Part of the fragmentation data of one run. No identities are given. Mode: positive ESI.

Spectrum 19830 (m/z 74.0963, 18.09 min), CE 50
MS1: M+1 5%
STRONG [25-100%]:
74.0964
WEAK [0-25%]:
46.0651

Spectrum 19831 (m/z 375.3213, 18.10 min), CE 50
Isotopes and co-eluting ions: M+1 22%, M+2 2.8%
STRONG [25-100%]:
68.8827 141.5562 179.8582 180.3629 249.3908

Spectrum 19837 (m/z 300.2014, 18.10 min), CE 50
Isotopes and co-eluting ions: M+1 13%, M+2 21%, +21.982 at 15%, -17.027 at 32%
STRONG [25-100%]:
63.9235 90.6103 92.1042 145.8382

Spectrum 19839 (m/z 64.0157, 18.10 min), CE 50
STRONG [25-100%]:
40.1089 50.4643

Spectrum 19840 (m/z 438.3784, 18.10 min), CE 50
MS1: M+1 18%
STRONG [25-100%]:
166.8536 213.2179 216.3058 351.5068

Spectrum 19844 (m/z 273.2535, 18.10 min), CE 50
STRONG [25-100%]:
108.1229 127.8329 167.0728 180.0809

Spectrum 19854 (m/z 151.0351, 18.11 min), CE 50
STRONG [25-100%]:
41.1698 44.8309 45.0334 56.0956 60.1967

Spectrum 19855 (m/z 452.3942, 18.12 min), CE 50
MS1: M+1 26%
STRONG [25-100%]:
89.0602 109.9697 253.2365 259.1331 313.7737

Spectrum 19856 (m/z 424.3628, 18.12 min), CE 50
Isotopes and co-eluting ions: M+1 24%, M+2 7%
STRONG [25-100%]:
53.6488 55.3252 95.2765 115.0379 152.8990 168.5774 186.6568

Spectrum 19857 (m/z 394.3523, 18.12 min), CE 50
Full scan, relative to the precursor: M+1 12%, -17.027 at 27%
STRONG [25-100%]:
55.8844 92.7368 118.5360 264.3646 390.7966 394.3474

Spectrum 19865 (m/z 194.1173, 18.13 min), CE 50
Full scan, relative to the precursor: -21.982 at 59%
STRONG [25-100%]:
58.0652 135.0441 194.1173
WEAK [0-25%]:
94.9334

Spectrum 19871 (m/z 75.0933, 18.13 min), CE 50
STRONG [25-100%]:
41.5162 46.0650 47.0683 57.0065 68.3506
WEAK [0-25%]:
48.6449 64.6765

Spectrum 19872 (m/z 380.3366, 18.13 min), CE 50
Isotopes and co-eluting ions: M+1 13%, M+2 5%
STRONG [25-100%]:
85.4832 95.0776 243.4565 293.5767 308.5516 369.6201

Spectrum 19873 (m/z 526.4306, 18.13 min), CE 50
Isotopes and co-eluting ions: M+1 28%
STRONG [25-100%]:
89.0592 208.4433 502.0815

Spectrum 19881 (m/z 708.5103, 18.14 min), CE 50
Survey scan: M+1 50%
STRONG [25-100%]:
327.0781 383.1401 439.2037 495.2655 551.3279 607.3913
WEAK [0-25%]:
94.9912 251.0471 360.3501

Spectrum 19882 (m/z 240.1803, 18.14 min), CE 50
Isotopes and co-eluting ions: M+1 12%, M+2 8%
STRONG [25-100%]:
71.8349 94.5383 129.5169 147.7736 177.5569

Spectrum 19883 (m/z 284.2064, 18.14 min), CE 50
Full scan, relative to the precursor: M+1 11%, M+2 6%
STRONG [25-100%]:
59.6269 65.2460 71.6539

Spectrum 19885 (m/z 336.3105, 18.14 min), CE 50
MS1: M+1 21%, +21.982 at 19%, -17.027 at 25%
STRONG [25-100%]:
137.6392 202.6707

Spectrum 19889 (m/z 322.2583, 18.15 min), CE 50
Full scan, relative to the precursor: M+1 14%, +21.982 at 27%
STRONG [25-100%]:
51.4726 53.2388 74.3842 78.2594 137.9110 147.7222 222.1350

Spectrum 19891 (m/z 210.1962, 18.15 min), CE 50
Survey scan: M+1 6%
STRONG [25-100%]:
48.2636 70.4423 83.3956 154.9674 167.6357

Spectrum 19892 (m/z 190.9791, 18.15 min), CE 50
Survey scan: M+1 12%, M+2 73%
STRONG [25-100%]:
119.6593 125.6438

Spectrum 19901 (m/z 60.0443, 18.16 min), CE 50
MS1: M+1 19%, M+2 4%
STRONG [25-100%]:
43.0178 60.0443
WEAK [0-25%]:
42.0338

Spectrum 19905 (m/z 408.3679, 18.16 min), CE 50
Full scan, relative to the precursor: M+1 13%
STRONG [25-100%]:
52.9377 56.4672 56.6382 259.1855 321.5343

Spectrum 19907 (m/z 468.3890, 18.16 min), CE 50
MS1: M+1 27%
STRONG [25-100%]:
64.2918 89.0596 102.2956 192.6621 273.4281 298.4504 331.4974 390.6868

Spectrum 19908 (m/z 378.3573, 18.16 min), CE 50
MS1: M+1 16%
STRONG [25-100%]:
50.9121 351.0623

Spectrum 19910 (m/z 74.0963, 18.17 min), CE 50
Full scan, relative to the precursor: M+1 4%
STRONG [25-100%]:
74.0964
WEAK [0-25%]:
46.0651

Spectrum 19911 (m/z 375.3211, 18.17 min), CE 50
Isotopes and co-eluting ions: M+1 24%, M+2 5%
STRONG [25-100%]:
73.5937 74.1680 80.4992 90.4302 219.4412 246.1683 270.9013 301.4504

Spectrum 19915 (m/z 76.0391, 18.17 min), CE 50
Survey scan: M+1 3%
STRONG [25-100%]:
44.6745 76.0395

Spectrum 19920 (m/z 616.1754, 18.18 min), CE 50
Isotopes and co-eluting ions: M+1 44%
STRONG [25-100%]:
497.1429 498.1468 557.1647 616.1738
WEAK [0-25%]:
231.9535

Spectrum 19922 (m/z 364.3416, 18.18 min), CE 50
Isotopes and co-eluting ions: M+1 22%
STRONG [25-100%]:
112.3104 335.6061

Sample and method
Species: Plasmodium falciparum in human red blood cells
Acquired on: Thermo Orbitrap Exploris 240
Dose: 41 µM
Strain: PfD7-GFP
Time: 12 h
Material: red blood cells
Health: infected
Sample: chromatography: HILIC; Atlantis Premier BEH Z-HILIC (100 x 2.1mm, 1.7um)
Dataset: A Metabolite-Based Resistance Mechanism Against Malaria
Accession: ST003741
